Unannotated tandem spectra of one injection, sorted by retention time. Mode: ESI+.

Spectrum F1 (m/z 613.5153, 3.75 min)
mz,intensity
115.0545,999
337.2743,411
613.5176,349
355.2863,342
338.2600,326
569.2393,276
116.0383,183
571.2518,173
570.2433,172
351.2926,158
319.2618,136
352.2759,111
611.2518,104
610.3447,102
116.0579,90
133.0680,80
369.3030,77
373.2954,70
339.2641,69
70.0252,67
356.2909,63
510.2227,63

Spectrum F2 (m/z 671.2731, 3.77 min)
mz,intensity
629.2593,999
615.2448,531
671.2725,524
630.2648,325
628.2546,272
595.2539,195
616.2473,193
627.2523,101
555.2266,98
513.1739,95
563.2264,92
585.2686,88
631.2686,82
641.2251,67
569.2374,64
587.2327,63
596.2549,61
556.2294,49
669.2567,49
639.2804,46
597.2659,46
521.2124,44

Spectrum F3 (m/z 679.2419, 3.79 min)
mz,intensity
184.0491,999
603.3812,993
149.0695,642
617.2432,639
677.4882,629
527.3257,623
621.3975,613
679.2411,613
109.0654,468
159.0897,449
589.2152,443
467.2917,401
185.1077,364
663.3978,354
157.0790,348
677.2617,341
618.2383,332
619.2398,329
293.1723,322
515.1779,319
539.2386,310
561.2169,310

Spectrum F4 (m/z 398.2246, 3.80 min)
mz,intensity
148.9958,999
398.2247,504
240.0839,481
268.0814,377
266.0649,200
267.0723,178
252.0481,137
269.0869,109
296.1161,98
369.1844,91
149.9989,89
241.0883,83
239.0764,73
250.0678,65
224.0501,56
138.0623,50
314.1268,48
164.0449,46
167.0093,45

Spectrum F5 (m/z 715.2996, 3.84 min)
mz,intensity
715.2994,999
597.2700,737
581.2383,477
598.2757,447
537.2444,275
582.2445,271
685.2886,266
683.2743,253
641.2605,252
625.2634,245
596.2583,212
699.3044,192
565.2475,152
555.2577,135
599.2839,131
684.2787,128
657.2891,122
538.2513,117
624.2525,116
583.2504,111
613.2991,109
567.2247,104

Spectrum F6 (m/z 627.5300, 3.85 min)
mz,intensity
625.2659,999
538.2548,738
565.2435,490
566.2479,315
539.2587,297
521.2515,216
466.2303,182
493.2550,150
451.2071,139
581.2742,135
465.2232,128
494.2605,125
607.2538,121
503.2408,113
537.2474,112
492.2120,99
522.2559,96
567.2525,94
523.2322,89
547.2321,79
608.2578,65
582.2795,65

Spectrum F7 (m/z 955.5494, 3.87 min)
mz,intensity
645.2203,999
627.2083,731
646.2222,531
677.2462,445
572.1893,434
555.1852,429
573.1945,393
628.2103,375
647.2231,263
678.2502,209
574.1940,178
955.5497,165
556.1902,161
629.2117,148
557.1874,114
679.2493,96
648.2224,80
575.1957,60
630.2132,52

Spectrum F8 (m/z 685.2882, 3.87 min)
mz,intensity
685.2913,999
591.2569,722
596.2291,633
619.2545,436
611.2498,417
653.2639,338
592.2616,314
597.2225,268
637.2620,255
523.1951,245
549.2460,231
635.2556,213
621.2369,211
563.2267,201
536.2363,197
620.2579,171
519.2339,167
587.2295,167
580.2574,166
537.2456,164
623.2505,160
524.2373,154

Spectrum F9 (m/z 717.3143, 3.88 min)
mz,intensity
184.0494,999
683.2750,980
715.2991,909
581.2364,848
597.2685,645
596.2635,578
684.2758,516
717.3140,480
582.2437,380
537.2473,330
641.2615,330
598.2738,295
565.2431,261
623.2533,235
508.2445,218
194.9803,175
625.2656,171
564.2321,166
685.2846,162
538.2519,157
624.2571,147
547.4691,140

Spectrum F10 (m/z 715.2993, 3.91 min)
mz,intensity
715.3008,999
683.3037,754
596.2608,598
581.2427,417
597.2674,389
684.3042,376
194.9818,254
651.2784,232
547.4663,222
636.2525,182
655.2817,175
582.2492,171
685.3156,157
624.2545,149
598.2766,147
641.2593,143
580.2534,124
623.2486,116
591.2485,103
133.0561,101
184.0485,96
611.2783,95

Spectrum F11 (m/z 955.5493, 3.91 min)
mz,intensity
645.2205,999
627.2081,648
677.2473,583
646.2229,564
572.1888,520
628.2098,398
555.1831,344
573.1938,303
647.2196,275
678.2520,247
556.1896,215
574.1965,202
955.5486,195
679.2521,177
629.2130,136
557.1813,103
590.1990,99
648.2213,80
513.1698,63
630.2167,54
596.2075,54
575.1957,53

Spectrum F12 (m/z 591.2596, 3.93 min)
mz,intensity
591.2595,999
533.2523,441
589.2441,221
534.2557,143
531.2368,115
532.2430,111
487.2440,76
460.2207,50
505.2209,49
461.2279,46
564.2367,31
488.2487,30
565.2780,30
530.2266,28
529.2205,28
459.2135,26
447.2127,25
473.2280,24
485.2284,22
474.2341,22
589.4288,21
462.2334,19

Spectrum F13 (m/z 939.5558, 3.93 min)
mz,intensity
629.2258,999
556.1938,544
630.2268,497
631.2249,249
557.1958,245
558.1951,126
574.2022,97
661.2496,85
632.2289,65
593.2755,57
939.5528,55

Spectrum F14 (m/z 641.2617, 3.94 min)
mz,intensity
552.2708,999
639.2820,408
553.2741,380
551.2626,200
479.2387,148
537.2468,141
579.2606,140
493.2567,108
641.2673,101
607.2539,95
554.2768,90
547.2320,74
523.2294,64
115.0542,63
580.2643,61
480.2456,59
494.2591,50
548.2342,47
608.2567,47
495.2344,46
538.2487,46

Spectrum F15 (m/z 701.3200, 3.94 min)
mz,intensity
701.3212,999
635.2512,998
609.2690,489
669.2950,465
575.2282,452
636.2549,423
550.2546,404
610.2726,268
581.2727,253
607.2540,250
670.2875,246
547.2350,231
641.3001,210
516.2105,177
517.2155,171
613.3011,161
184.0501,160
637.2603,154
551.2579,145
576.2333,141
577.2400,138
611.2805,128

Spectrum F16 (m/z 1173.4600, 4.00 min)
mz,intensity
587.2278,999
588.2308,360
593.2759,124
589.2339,74

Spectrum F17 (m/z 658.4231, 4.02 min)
mz,intensity
109.0680,999
149.0688,392
159.0544,308
147.0525,291
161.0701,288
213.1068,283
157.0749,271
119.0538,246
171.0913,221
185.1094,216
143.0569,209
215.1228,207
133.0710,206
197.1097,202
211.1274,201
135.0508,200
159.0903,195
145.0717,193
173.1080,193
209.1118,190
223.1272,188
195.0948,182

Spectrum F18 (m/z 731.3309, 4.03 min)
mz,intensity
731.3314,999
699.3034,770
184.0497,705
700.3083,350
597.2679,349
613.3003,280
598.2748,263
656.2838,245
657.2919,245
612.2935,172
614.3062,109
554.2510,107
581.2715,94
671.3040,92
667.2733,81
641.2599,77
701.3080,77
582.2792,76
658.2960,72
599.2792,72
511.2646,61
537.2462,60

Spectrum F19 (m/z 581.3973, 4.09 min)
mz,intensity
165.0658,999
489.3307,941
221.1320,877
581.3987,817
157.0753,793
209.1115,675
119.0539,638
173.1083,638
183.0928,591
133.0710,589
197.1104,534
195.0929,494
207.1177,487
171.0916,473
143.0569,473
121.0696,469
169.0752,464
207.0966,463
263.1634,460
107.0520,449
151.0477,437
203.1225,430

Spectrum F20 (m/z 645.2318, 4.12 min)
mz,intensity
585.2429,999
643.2309,970
625.2208,597
613.2387,464
627.2597,405
537.2231,404
586.2415,392
643.4391,347
584.2144,328
569.2543,287
626.2263,287
593.2029,256
570.2547,233
594.1971,229
565.1978,224
614.2471,212
587.2611,199
115.0546,195
628.2709,191
605.2681,179
483.2065,163
295.1451,159

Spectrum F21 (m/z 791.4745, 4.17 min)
mz,intensity
791.4745,999
184.0498,287
489.2437,219
613.4223,124
543.2916,78
737.4208,66
146.9532,51
490.2463,50
591.4436,33
185.0528,22
544.2933,18
86.0580,16
467.2621,14
119.0551,14
133.0568,13
305.2000,12

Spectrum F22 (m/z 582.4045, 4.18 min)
mz,intensity
483.2151,999
157.0756,610
119.0535,605
159.0900,599
527.2086,565
543.2359,543
173.1102,517
109.0667,508
165.0657,484
511.2027,471
247.1313,456
275.1633,447
185.1046,440
194.0861,431
285.1704,431
145.0724,429
133.0686,425
107.0512,420
223.1284,418
221.1116,411
121.0692,405
131.0550,390

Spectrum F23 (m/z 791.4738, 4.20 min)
mz,intensity
791.4750,999
489.2409,317
184.0495,248
543.2888,123
490.2469,88
613.4216,44
305.1961,31
544.2964,28
146.9548,28
133.0715,20
467.2590,14
127.0069,13

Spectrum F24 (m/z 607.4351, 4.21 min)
mz,intensity
547.2686,999
548.2714,384
461.2272,130
460.2199,112
549.2744,74
505.2201,58
575.2636,56
579.2936,48
462.2324,44
447.2117,43
459.2127,40

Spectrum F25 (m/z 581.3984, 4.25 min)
mz,intensity
165.0658,999
489.3326,794
581.4016,716
221.1330,551
157.0748,545
183.0943,479
171.0924,464
195.0939,439
203.1206,422
145.0726,404
121.0699,388
197.1113,372
119.0538,365
133.0718,360
151.0485,360
235.1296,351
247.1325,346
490.3360,341
131.0557,332
143.0572,326
207.1134,324
209.1114,323

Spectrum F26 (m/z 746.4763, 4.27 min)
mz,intensity
563.4058,999
184.0506,946
146.9540,737
687.4018,422
541.4256,348
564.4115,291
746.4735,286
743.4761,244
688.4033,172
194.9844,112
542.4272,112
164.9692,88
185.0516,74
744.4708,67
565.4201,63
109.0680,61
86.0593,60
91.0171,48
312.2503,45
121.0704,42
744.5205,41

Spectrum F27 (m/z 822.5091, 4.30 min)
mz,intensity
639.4384,999
146.9544,530
640.4423,433
763.4333,368
184.0497,281
822.5047,261
764.4348,153
617.4574,117
86.0607,94
618.4577,78
641.4424,74
164.9670,73
461.2182,43
765.4493,42

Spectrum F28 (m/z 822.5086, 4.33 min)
mz,intensity
639.4389,999
146.9545,500
184.0506,477
822.5162,453
640.4461,329
764.4340,287
763.4330,281
461.2001,125
641.4508,93
617.4559,89
164.9687,64
765.4311,59
770.8419,51
161.1085,50
487.2099,46
295.1004,45
185.0501,44

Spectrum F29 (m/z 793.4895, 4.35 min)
mz,intensity
793.4903,999
491.2577,223
543.2914,85
184.0499,73
492.2599,61
544.2972,24
307.2165,16
493.2634,10
135.0873,9
308.2130,9

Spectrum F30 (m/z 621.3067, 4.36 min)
mz,intensity
540.0023,999
477.9836,460
558.0118,427
475.9876,309
621.3038,302
561.2868,236
393.9644,191
413.9693,186
541.0051,158
415.9681,147
455.9868,147
562.2902,121
331.9406,94
289.9326,85
269.9197,69
478.9886,69
311.9370,65
291.9232,64
395.9558,57
373.9532,53
493.9939,51
594.2918,51

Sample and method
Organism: Pseudo-nitzschia multistriata
Acquired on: impact HD
Study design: and exo-metabolomes of different Pseudo-nitzschia multistriata diatom strains were profiled by LC-MS/MS. Cell pellets (endometabolome) and culture medium extracts (exometabolome) from many strains were analysed, together with medium blanks and QC runs.
Run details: material: cells (endometabolome)
Data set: Pseudo-nitzschia multistriata
Repository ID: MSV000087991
